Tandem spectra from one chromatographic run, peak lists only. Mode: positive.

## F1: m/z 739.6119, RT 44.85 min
135.8721:0.05
213.1268:0.15
296.0958:0.05
452.4735:0.05
532.2808:0.40
533.2850:1.00
548.2693:0.07
549.2782:0.15
682.3440:0.07
683.3555:0.34

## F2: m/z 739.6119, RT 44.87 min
521.2520:0.08
522.2714:0.07
532.3270:0.29
533.3430:0.74
548.4053:0.12
549.3246:0.15
680.4055:0.09
682.3870:0.10
683.3456:1.00
684.3960:0.17

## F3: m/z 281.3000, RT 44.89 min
128.1144:0.06
135.1292:0.04
156.1046:0.05
163.2076:0.06
171.1427:0.05
246.1920:0.51
247.2708:0.43
263.2167:0.11
264.2423:0.64
265.1872:1.00

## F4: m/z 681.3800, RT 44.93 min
310.2692:0.10
323.3279:0.15
397.3764:0.09
475.3771:0.09
621.5519:0.18
622.4054:1.00
628.4464:0.10
649.5898:0.09
663.6569:0.17
672.5650:0.18

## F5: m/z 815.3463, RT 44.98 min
116.9690:0.27
184.0749:0.17
195.0376:1.00

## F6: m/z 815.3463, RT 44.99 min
184.0757:0.03
194.9966:1.00
457.3620:0.08
755.6459:0.18
756.4557:0.04
797.7256:0.06

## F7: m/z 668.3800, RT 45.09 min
279.1166:0.05
280.1201:0.05
336.1833:0.05
454.1296:0.05
455.1319:0.05
510.1930:0.18
511.1947:0.30
567.2590:0.10
622.3181:0.12
623.3217:1.00

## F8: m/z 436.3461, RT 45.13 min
391.2723:1.00
418.3893:0.14
419.3801:0.13

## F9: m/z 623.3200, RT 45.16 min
147.1180:0.03
148.1213:0.02
244.9996:0.02
377.0953:0.02
378.0969:0.02
379.0995:0.01
433.1576:0.10
434.1607:0.19
435.1631:0.10
623.3223:1.00

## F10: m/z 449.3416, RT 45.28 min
180.9352:1.00
182.1518:0.22
183.1014:0.30
231.1811:0.20
347.3322:0.26
377.3224:0.38
389.3354:0.20
393.2654:0.58
432.4112:0.70
433.2520:0.18

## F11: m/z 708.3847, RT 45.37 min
607.4378:0.04
621.3438:1.00
621.9763:0.06
650.4845:0.04
663.5664:0.73
664.5524:0.04
667.3829:0.15

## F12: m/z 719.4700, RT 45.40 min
124.8555:0.11
184.0748:1.00
185.0798:0.13
191.1443:0.75
192.1477:0.51
207.7799:0.11
282.1074:0.13
421.4868:0.12
430.2412:0.11
515.4741:0.11

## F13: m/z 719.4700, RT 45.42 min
191.0575:0.05
533.2136:0.04
590.3082:0.04
645.4556:0.08
646.3325:0.21
701.6885:0.17
702.4436:1.00

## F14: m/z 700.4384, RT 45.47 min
171.0773:0.05
264.0969:0.13
360.9760:0.05
414.0009:0.05
472.8439:0.05
482.2662:0.28
556.8510:0.05
573.8743:0.05
643.2643:0.05
700.4351:1.00

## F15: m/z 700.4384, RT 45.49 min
311.3756:0.11
364.3838:0.20
482.3911:1.00
483.4039:0.10
484.5314:0.11
644.3943:0.28
652.2549:0.11
682.6130:0.33
683.4966:0.39
700.4391:0.61

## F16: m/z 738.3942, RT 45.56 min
532.2891:0.13
548.2975:1.00
553.4712:0.03
597.4229:0.07
609.4139:0.05
621.5045:0.03
651.4358:0.05
682.3927:0.48
695.5042:0.03
720.7096:0.05

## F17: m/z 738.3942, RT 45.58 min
532.3201:0.11
548.2773:1.00
597.5002:0.09
682.2397:0.49

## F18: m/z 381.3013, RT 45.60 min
111.0935:0.04
253.1754:0.03
309.3152:0.15
321.3154:0.06
325.3724:0.04
327.3967:0.12
345.3378:0.12
362.3510:0.05
363.3455:1.00
364.3113:0.06

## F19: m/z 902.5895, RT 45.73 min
411.2523:0.07
603.6746:1.00
604.4878:0.09
605.6309:0.10
621.4749:0.09
842.3893:0.08
857.7899:0.06
884.5061:0.10
885.1846:0.12
885.9224:0.26

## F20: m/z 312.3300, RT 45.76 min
239.2031:0.06
240.2739:0.19
256.2675:0.05
257.2883:0.07
258.2202:0.12
275.2830:0.05
276.2417:0.19
277.2679:0.47
294.2908:0.39
295.2725:1.00

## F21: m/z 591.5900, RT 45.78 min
282.2758:0.64
307.2872:0.05
310.2975:1.00
573.5615:0.25
574.6217:0.06

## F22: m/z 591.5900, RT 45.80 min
265.3126:0.04
282.2480:0.66
307.2342:0.04
310.2619:1.00
535.2827:0.05
555.6177:0.03
573.5541:0.27
574.4484:0.10

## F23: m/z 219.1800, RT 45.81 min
95.0500:0.01
105.0456:0.01
141.0016:0.11
203.1449:0.02
219.1761:1.00

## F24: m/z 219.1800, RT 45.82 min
107.1396:0.30
121.1368:0.20
135.1590:0.53
141.0121:1.00
149.1141:0.50
159.0216:0.07
162.1924:0.10
194.9551:0.11
201.0719:0.40
203.2227:0.73

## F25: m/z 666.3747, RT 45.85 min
215.1445:0.03
223.0539:0.05
271.2079:0.07
279.1167:0.10
335.1798:0.11
433.1578:0.06
453.1268:0.09
509.1895:0.44
565.2526:0.16
621.3156:1.00

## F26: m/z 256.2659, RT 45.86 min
88.1231:0.51
102.1083:0.24
130.1085:0.17
144.1781:0.41
182.1704:0.20
198.0936:0.14
202.1050:0.15
221.1821:0.26
238.1805:1.00
239.1157:0.28

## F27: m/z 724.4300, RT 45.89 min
135.0817:0.05
191.1447:0.16
192.1480:0.12
213.1267:0.60
214.1302:0.42
215.1331:0.09
532.2833:0.24
533.2860:0.89
534.2885:1.00
724.4271:0.92

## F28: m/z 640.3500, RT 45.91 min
311.2950:0.08
331.1328:0.09
332.1391:0.07
387.1939:0.10
388.1982:0.13
433.1566:0.15
434.1599:0.24
528.1956:0.09
583.2569:0.28
584.2567:1.00

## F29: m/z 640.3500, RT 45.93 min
311.3332:0.05
433.0660:0.16
434.1386:0.16
582.6315:0.05
583.2927:0.20
584.2958:0.80
585.4249:0.04
621.5616:0.08
622.7153:0.26
623.4048:1.00

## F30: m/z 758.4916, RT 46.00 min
184.0050:1.00
219.1055:0.03
281.1143:0.08
428.9752:0.04
503.2161:0.08
524.3279:0.05
617.6658:0.09
639.3489:0.18
702.2970:0.12
740.6869:0.05

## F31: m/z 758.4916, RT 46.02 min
183.9857:1.00
280.9977:0.05
503.1151:0.06
524.1999:0.04
583.3554:0.07
617.5447:0.04
639.3192:0.23
702.4714:0.17
740.5117:0.05
741.4410:0.06

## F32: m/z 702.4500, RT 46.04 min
184.2139:0.06
339.3893:0.20
364.2679:1.00
390.2467:0.70
540.5532:0.06
561.6666:0.11
646.4053:0.06
657.2136:0.06
684.5777:0.46
685.5729:0.11

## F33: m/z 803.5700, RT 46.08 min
203.0903:0.08
204.1091:0.05
219.0923:1.00
220.1304:0.84
221.1003:0.23
561.3370:0.05
729.4524:0.06
730.4600:0.14
785.5924:0.18
786.5529:0.57

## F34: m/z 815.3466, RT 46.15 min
116.9692:0.21
184.0750:1.00
185.0783:0.07
195.0378:0.70
219.1769:0.08

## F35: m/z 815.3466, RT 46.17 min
183.9734:0.10
194.9326:1.00
219.1211:0.06
556.3081:0.04
630.4966:0.13
674.6300:0.03
759.5947:0.04
797.0773:0.04
797.9908:0.06

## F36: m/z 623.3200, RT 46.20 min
147.1178:0.03
148.1215:0.02
189.1651:0.02
244.9996:0.02
377.0936:0.02
378.0971:0.02
433.1574:0.12
434.1606:0.20
435.1629:0.10
623.3221:1.00

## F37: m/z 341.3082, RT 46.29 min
81.0886:0.22
95.1109:0.27
97.0990:0.28
109.0964:0.26
111.0946:0.16
123.0911:0.18
137.0909:0.17
249.2494:0.16
267.2513:0.48
285.2678:1.00

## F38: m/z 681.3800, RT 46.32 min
227.1287:0.15
323.3204:0.21
397.3676:0.54
425.3545:0.22
583.1445:0.13
622.2676:1.00
623.5621:0.25
628.3585:0.18
645.5621:0.16
663.6140:0.43

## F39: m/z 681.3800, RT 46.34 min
184.0927:0.08
323.3545:0.36
397.3596:0.49
425.3625:0.11
511.5628:0.10
621.3954:0.14
622.4126:1.00
646.3995:0.23
663.3141:0.17
673.1228:0.09

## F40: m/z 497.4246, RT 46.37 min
353.3148:0.09
407.3771:0.11
425.4079:1.00
479.4394:0.46

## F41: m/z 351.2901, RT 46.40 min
123.1124:0.05
165.1259:0.06
235.2076:0.05
291.3286:0.06
295.3134:0.10
305.2833:0.05
323.3717:0.09
333.3472:0.86
334.3937:0.25
351.2924:1.00

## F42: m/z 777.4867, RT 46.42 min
387.4196:0.37
390.3410:1.00
391.4277:0.87
392.3519:0.57
636.5977:0.85
643.4032:0.58
648.3066:0.87
704.3983:0.33
721.4387:0.33
759.6830:0.80

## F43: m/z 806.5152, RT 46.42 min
152.0081:0.06
184.0750:0.11
219.1763:0.05
241.1586:0.05
370.1772:0.23
588.3464:0.16
806.5148:1.00

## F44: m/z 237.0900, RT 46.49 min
116.9690:0.73
134.9797:0.12
152.9904:0.04
195.0377:1.00

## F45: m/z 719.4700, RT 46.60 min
169.0593:0.03
184.0747:1.00
185.0779:0.18
191.1450:0.16
192.1476:0.08
241.9672:0.03
509.1856:0.03
674.3347:0.03

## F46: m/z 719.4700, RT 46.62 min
184.0841:0.04
533.2870:0.04
578.5697:0.13
645.4530:0.05
646.4758:0.23
702.3763:1.00

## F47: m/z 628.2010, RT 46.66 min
223.0712:0.18
269.3029:0.15
283.2733:0.17
341.3513:1.00
342.3623:0.42
344.1868:0.27
371.1311:0.38
609.8480:0.26
610.8644:0.19
611.5660:0.24

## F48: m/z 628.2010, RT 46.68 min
341.2488:1.00
342.2369:0.36
344.1493:0.32
371.1111:0.37
445.1587:0.13
571.3807:0.19
572.3433:0.19
593.3801:0.11
610.5280:0.30
611.4663:0.53

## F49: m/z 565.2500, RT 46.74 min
215.1048:0.04
241.2655:0.04
271.1761:0.10
279.1176:0.06
281.3176:0.03
309.3575:0.04
335.1514:0.16
453.1645:0.06
509.1907:1.00

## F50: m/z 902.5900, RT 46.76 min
593.1866:0.09
601.6926:0.13
603.5725:1.00
631.6538:0.07
709.3810:0.08
790.3322:0.09
842.3820:0.08
856.7058:0.09
884.6681:0.12
885.8406:0.23

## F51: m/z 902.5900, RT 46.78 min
600.3816:0.34
603.6455:1.00
621.4269:0.33
684.4589:0.30
842.5155:0.25
857.7062:0.25
858.7039:0.24
861.4954:0.31
867.7140:0.19
885.4406:0.41

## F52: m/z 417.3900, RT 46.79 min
147.0257:0.07
165.0655:0.03
279.1598:0.06
305.1157:0.12
361.1029:1.00
372.3205:0.11
387.2361:0.11
399.3257:0.16
400.4408:0.04
401.4457:0.36

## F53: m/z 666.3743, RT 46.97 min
215.1448:0.03
223.0537:0.05
271.2080:0.08
279.1169:0.11
335.1801:0.11
433.1580:0.06
453.1268:0.09
509.1898:0.43
565.2530:0.15
621.3159:1.00

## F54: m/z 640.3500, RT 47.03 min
117.0555:0.37
311.2972:0.81
312.3004:1.00
313.3037:0.29
388.2012:0.11
433.1539:0.12
434.1588:0.14
528.1905:0.09
583.2528:0.22
584.2571:0.84

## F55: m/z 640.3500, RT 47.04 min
311.3157:0.47
312.3784:0.68
388.1375:0.06
433.1537:0.15
434.2052:0.20
523.2072:0.06
583.2611:0.20
584.2625:1.00
622.4778:0.07
623.3948:0.83

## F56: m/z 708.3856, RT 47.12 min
184.0947:0.04
621.3029:1.00
663.4648:0.72
667.2976:0.15
690.1975:0.03

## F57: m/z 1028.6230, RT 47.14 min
522.6353:0.88
633.8760:0.58
648.1965:0.54
722.0223:0.59
743.8777:0.58
744.5226:0.65
914.6327:1.00
943.4575:0.62
951.7299:0.57
1010.9703:0.60

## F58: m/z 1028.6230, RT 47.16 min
331.2357:0.98
397.0531:0.81
407.3167:0.98
582.9991:0.78
644.5929:0.85
759.3590:0.86
828.8131:1.00
876.9005:0.73
967.1953:0.89
981.3126:0.79

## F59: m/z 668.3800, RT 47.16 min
335.1794:0.03
336.1834:0.04
337.1861:0.03
510.1929:0.10
511.1956:0.14
566.2553:0.05
567.2584:0.16
622.3189:0.12
623.3221:1.00

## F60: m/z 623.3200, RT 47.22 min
147.1181:0.03
148.1214:0.02
244.9992:0.02
295.1122:0.01
377.0952:0.02
378.0976:0.02
433.1580:0.12
434.1612:0.20
435.1637:0.11
623.3228:1.00

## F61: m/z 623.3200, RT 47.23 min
377.1168:0.10
378.1327:0.12
417.1954:0.39
433.2001:0.64
434.1938:1.00
435.2061:0.27
510.2286:0.30
511.2673:0.27
566.3091:0.35
567.3167:0.74

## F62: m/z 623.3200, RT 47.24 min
377.1104:0.12
378.1174:0.11
417.1231:0.38
433.2082:0.66
434.1794:1.00
435.1486:0.29
510.2483:0.28
511.2477:0.27
566.2993:0.35
567.3080:0.81

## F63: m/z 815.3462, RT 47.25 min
116.9690:0.26
184.0746:0.20
195.0376:1.00
219.1755:0.04

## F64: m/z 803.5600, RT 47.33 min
219.1493:0.26
220.1316:0.19
221.1831:0.04
413.3004:1.00
730.5023:0.05
786.3470:0.18

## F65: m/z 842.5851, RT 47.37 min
402.9135:0.31
425.4642:0.37
650.7340:0.45
750.5068:0.36
786.5251:1.00
787.4279:0.32
807.6425:0.41
822.8273:0.31
824.7236:0.69
831.6108:0.37

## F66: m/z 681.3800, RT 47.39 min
397.3407:0.08
401.1315:0.07
556.6379:0.07
616.1368:0.07
621.5322:0.21
622.3510:1.00
639.4560:0.14
645.7141:0.07
646.4219:0.08
663.5563:0.20

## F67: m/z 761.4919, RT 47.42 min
184.0747:1.00
185.0786:0.12
219.1759:0.13

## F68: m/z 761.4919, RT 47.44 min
184.0018:0.09
203.1283:0.06
219.1407:1.00
520.3304:0.04
576.2350:0.05
632.3134:0.08
688.3225:0.16
743.3563:0.03
744.4760:0.20

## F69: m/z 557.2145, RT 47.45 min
183.1551:0.11
340.0032:0.10
538.5753:0.04
540.1529:1.00

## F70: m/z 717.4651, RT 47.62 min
191.1094:0.07
532.3542:0.06
576.5940:0.04
644.3582:0.32
699.8959:0.13
700.5135:1.00

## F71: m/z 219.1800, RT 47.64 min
121.0785:0.43
135.1561:0.33
140.9878:0.45
149.0502:0.91
161.1130:0.26
163.1327:1.00
177.1602:0.38
191.1287:0.31
201.1432:0.85
203.1411:0.43

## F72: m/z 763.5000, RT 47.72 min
219.0811:0.88
220.1003:1.00
221.1374:0.26
578.4165:0.12
633.4110:0.09
634.3753:0.09
689.5618:0.11
690.3811:0.23
745.5227:0.14
746.5740:0.49

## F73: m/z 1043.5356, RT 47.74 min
424.1984:0.03
658.5502:0.03
719.5452:0.03
802.2542:0.44
858.2921:1.00
859.4376:0.08
913.6097:0.10
914.4335:0.90
1026.9698:0.05

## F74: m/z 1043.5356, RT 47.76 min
726.8198:0.07
764.6427:0.04
802.3396:0.73
858.2446:1.00
907.1368:0.05
914.4319:0.77
915.3579:0.04
970.7869:0.06
1005.5365:0.05
1011.5627:0.04

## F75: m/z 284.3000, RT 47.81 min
88.1211:0.06
111.1023:0.04
116.0920:0.04
158.1898:0.05
186.2041:0.04
228.2495:0.06
248.2942:0.12
249.2489:0.87
266.2426:0.26
267.2344:1.00

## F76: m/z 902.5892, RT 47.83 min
415.1987:0.25
550.1931:0.22
603.5341:1.00
621.3622:0.19
684.4476:0.20
782.7278:0.22
826.1791:0.24
875.7164:0.17
884.7122:0.16
885.6300:0.31

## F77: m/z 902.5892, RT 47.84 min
486.5167:0.22
549.5316:0.22
579.4679:0.26
591.7511:0.22
603.6434:1.00
613.3765:0.19
621.3817:0.21
742.6317:0.17
844.7111:0.19
885.8944:0.37

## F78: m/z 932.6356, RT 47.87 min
312.3265:0.31
621.3013:1.00
887.5013:0.03
915.5332:0.13

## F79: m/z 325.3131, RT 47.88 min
95.0863:0.85
97.1019:0.65
109.1018:0.62
111.1179:0.50
123.1179:0.49
135.1181:0.30
137.1334:0.29
253.2539:0.31
271.2651:1.00
307.3016:0.62

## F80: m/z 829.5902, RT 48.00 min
203.1363:0.06
219.1338:1.00
643.4190:0.05
769.5233:0.04
771.5815:0.08
772.5084:0.05
783.9094:0.07
784.6675:0.07
811.6860:0.13
812.5031:0.07

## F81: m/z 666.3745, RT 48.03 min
215.1447:0.04
223.0538:0.05
271.2077:0.07
279.1167:0.10
335.1797:0.11
433.1578:0.06
453.1260:0.09
509.1893:0.41
565.2527:0.15
621.3152:1.00

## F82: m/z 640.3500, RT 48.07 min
96.9993:0.05
133.0871:0.12
226.0561:0.05
387.1949:0.14
388.1985:0.17
433.1573:0.18
434.1587:0.19
528.1927:0.13
583.2511:0.30
584.2557:1.00

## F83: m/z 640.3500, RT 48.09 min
388.1820:0.04
433.2319:0.10
434.2664:0.09
577.5002:0.06
583.2424:0.18
584.2708:0.53
585.2864:0.03
622.4243:0.10
623.4001:1.00
624.3716:0.04

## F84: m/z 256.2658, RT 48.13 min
144.1527:0.16
148.9503:0.13
180.0507:0.16
199.2165:0.18
214.1152:0.19
220.2817:0.17
224.2149:0.18
228.2819:0.21
238.2128:1.00
239.2225:0.27

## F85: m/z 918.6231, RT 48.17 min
354.2847:0.18
637.3641:1.00
683.3873:0.18
730.4208:0.14
828.6907:0.15
858.7532:0.15
870.4243:0.14
874.6591:0.17
900.4901:0.44
902.0740:0.27

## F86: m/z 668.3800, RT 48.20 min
223.0536:0.11
279.1170:0.09
280.1202:0.11
434.1612:0.12
435.1635:0.12
455.1324:0.09
510.1930:0.21
511.1953:0.35
622.3189:0.13
623.3225:1.00

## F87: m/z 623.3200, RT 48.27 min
147.1180:0.03
148.1216:0.01
244.9994:0.03
295.1118:0.02
377.0950:0.02
378.0977:0.02
433.1583:0.12
434.1611:0.22
435.1639:0.11
623.3229:1.00

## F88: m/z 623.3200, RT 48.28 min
377.0577:0.10
378.0710:0.12
417.1362:0.27
433.1991:0.61
434.1687:1.00
435.1528:0.24
510.2223:0.25
511.2308:0.17
566.2972:0.30
567.2848:0.40

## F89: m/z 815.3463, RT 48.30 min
116.9689:0.60
184.0746:0.22
195.0376:1.00
219.1768:0.05

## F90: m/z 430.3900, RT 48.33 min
156.1654:0.07
174.1270:0.61
297.2815:1.00
412.4259:0.10

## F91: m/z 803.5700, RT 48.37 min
203.1542:0.05
204.2055:0.06
219.1490:1.00
220.1347:0.75
221.1014:0.20
325.3989:0.04
729.9409:0.09
730.6311:0.13
785.5630:0.13
786.6368:0.54

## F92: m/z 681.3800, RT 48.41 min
586.3184:0.04
621.4716:0.14
622.4335:1.00
623.4676:0.06
639.3387:0.05
646.1680:0.04
664.1506:0.04
669.6826:0.05
672.8054:0.05

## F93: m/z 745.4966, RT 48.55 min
203.0555:0.06
219.0952:1.00
604.5992:0.10
672.2273:0.11
689.4092:0.07
728.2786:0.36

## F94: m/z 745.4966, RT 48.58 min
203.0813:0.07
219.1026:1.00
604.6261:0.14
672.3397:0.15
689.3550:0.08
728.3315:0.49

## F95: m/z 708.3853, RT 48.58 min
171.1394:0.40
184.0747:0.65
185.0789:0.17
495.2702:0.19
509.1886:0.33
551.3309:0.44
565.2539:0.09
607.3954:0.35
621.3148:1.00
667.2454:0.10

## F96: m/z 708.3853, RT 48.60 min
183.9597:0.04
607.5663:0.04
621.3183:1.00
621.9780:0.03
663.4385:0.85
667.3552:0.11

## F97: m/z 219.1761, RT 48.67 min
109.1382:0.10
119.0345:0.11
134.0928:0.07
135.1249:0.14
141.0092:1.00
144.0858:0.09
149.1006:0.13
163.1731:0.34
175.2092:0.11
201.1689:0.60

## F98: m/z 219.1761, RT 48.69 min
135.0955:0.06
137.1040:0.12
141.0569:1.00
145.0995:0.40
161.1553:0.12
177.1148:0.21
191.0786:0.20
201.2442:0.33
203.1815:0.33
216.0594:0.06

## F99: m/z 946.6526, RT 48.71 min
326.3450:1.00
621.4009:0.79
740.6683:0.04
928.9976:0.19

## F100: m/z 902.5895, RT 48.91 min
602.6898:0.43
603.5735:0.93
617.5808:0.31
621.3627:1.00
629.6842:0.33
647.8730:0.27
812.7858:0.36
855.7612:0.28
857.6422:0.43
885.5311:0.29

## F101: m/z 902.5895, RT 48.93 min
509.3895:0.26
590.3875:0.32
603.5928:1.00
621.4557:0.40
696.2319:0.22
817.8037:0.39
839.8665:0.35
842.2001:0.42
852.7935:0.58
885.8669:0.98

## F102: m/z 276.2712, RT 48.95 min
161.2096:0.08
175.0392:0.12
188.1306:0.07
220.0067:0.07
229.1931:0.05
235.2328:0.05
241.1659:0.36
258.3238:0.27
259.2567:1.00
260.0715:0.05

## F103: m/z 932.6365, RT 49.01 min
312.3879:0.28
356.3377:0.19
611.6661:0.25
648.1481:0.23
679.5398:0.23
715.6335:0.19
904.7172:0.24
914.9943:0.79
915.7883:1.00
923.8000:0.26

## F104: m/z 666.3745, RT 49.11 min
223.0539:0.04
271.2078:0.08
279.1167:0.11
335.1797:0.11
433.1577:0.06
453.1265:0.09
509.1894:0.40
565.2520:0.15
621.3152:1.00

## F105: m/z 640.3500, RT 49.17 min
219.1981:0.10
353.2745:0.06
387.3689:0.08
388.2214:0.10
433.1430:0.28
434.1301:0.31
583.1940:0.17
584.2714:0.54
621.7555:0.06
623.3047:1.00

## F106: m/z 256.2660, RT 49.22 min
88.1066:0.27
93.1114:0.24
102.1304:0.34
139.1300:0.22
187.1383:0.18
200.2117:0.28
224.1925:0.35
227.2355:0.28
238.2361:1.00
239.2432:0.89

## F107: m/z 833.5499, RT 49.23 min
107.0502:0.03
163.1130:0.30
184.0746:0.11
219.1759:1.00
344.1622:0.03
362.1739:0.16
468.2163:0.04
524.2786:0.04

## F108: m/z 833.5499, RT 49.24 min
219.1115:0.07
542.2637:0.07
592.3251:0.03
648.3387:0.10
686.4011:0.18
704.3483:1.00
742.3641:0.10
760.3486:0.20
798.5601:0.03

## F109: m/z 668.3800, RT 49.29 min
280.1203:0.04
336.1831:0.05
337.1856:0.04
454.1287:0.04
510.1932:0.15
511.1953:0.27
566.2562:0.04
567.2587:0.11
622.3187:0.11
623.3225:1.00

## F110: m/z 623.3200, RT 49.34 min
147.1180:0.03
148.1216:0.02
244.9994:0.03
295.1123:0.01
377.0944:0.02
378.0983:0.02
433.1578:0.12
434.1608:0.21
435.1632:0.11
623.3226:1.00

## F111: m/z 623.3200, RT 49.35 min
377.1196:0.08
417.1662:0.26
433.1840:0.41
434.2033:0.71
435.1721:0.19
510.2356:0.18
511.2273:0.18
566.3331:0.26
567.2965:0.43
623.3197:1.00

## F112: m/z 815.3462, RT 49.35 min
116.9690:0.32
184.0749:0.23
195.0376:1.00

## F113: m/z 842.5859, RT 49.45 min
184.1398:1.00
571.4921:0.45
698.7714:0.52
713.5264:0.50
740.6125:0.58
749.3813:0.47
779.6119:0.64
785.6080:0.97
807.7651:0.65
824.6918:0.79

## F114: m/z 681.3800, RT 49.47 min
194.9965:0.04
397.2246:0.17
433.0917:0.04
566.5148:0.05
609.4519:0.04
621.4306:0.14
622.4101:1.00
645.1007:0.04
663.6396:0.08
664.7483:0.07

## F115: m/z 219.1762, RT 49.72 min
97.0246:0.05
107.1105:0.04
137.1258:0.04
141.0369:0.31
159.0312:0.23
163.2019:1.00
175.1193:0.04
177.1720:0.23
191.1962:0.05
201.2178:0.37

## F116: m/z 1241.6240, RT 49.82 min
621.4933:1.00
657.8926:0.34
707.8684:0.40
777.5040:0.26
819.6912:0.22
822.5891:0.24
947.2236:0.25
1129.0891:0.27
1136.9166:0.27
1197.9078:0.34

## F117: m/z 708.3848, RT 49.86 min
184.0745:1.00
185.0778:0.19
279.1146:0.11
433.1585:0.17
453.1266:0.13
495.2699:0.57
509.1894:0.39
551.3328:0.47
607.3975:0.12
621.3155:0.77

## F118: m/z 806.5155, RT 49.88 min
152.0078:0.06
184.0748:0.09
219.1760:0.05
241.1582:0.05
370.1767:0.22
588.3459:0.16
806.5139:1.00

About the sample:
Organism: Mus musculus
Mass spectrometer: LTQ Orbitrap Velos
Preparation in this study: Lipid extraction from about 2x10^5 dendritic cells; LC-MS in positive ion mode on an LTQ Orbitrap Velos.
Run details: method: lipidomics, positive mode, LTQ Orbitrap Velos; material: dendritic cells; treatment: untreated; time: 0 h
Study: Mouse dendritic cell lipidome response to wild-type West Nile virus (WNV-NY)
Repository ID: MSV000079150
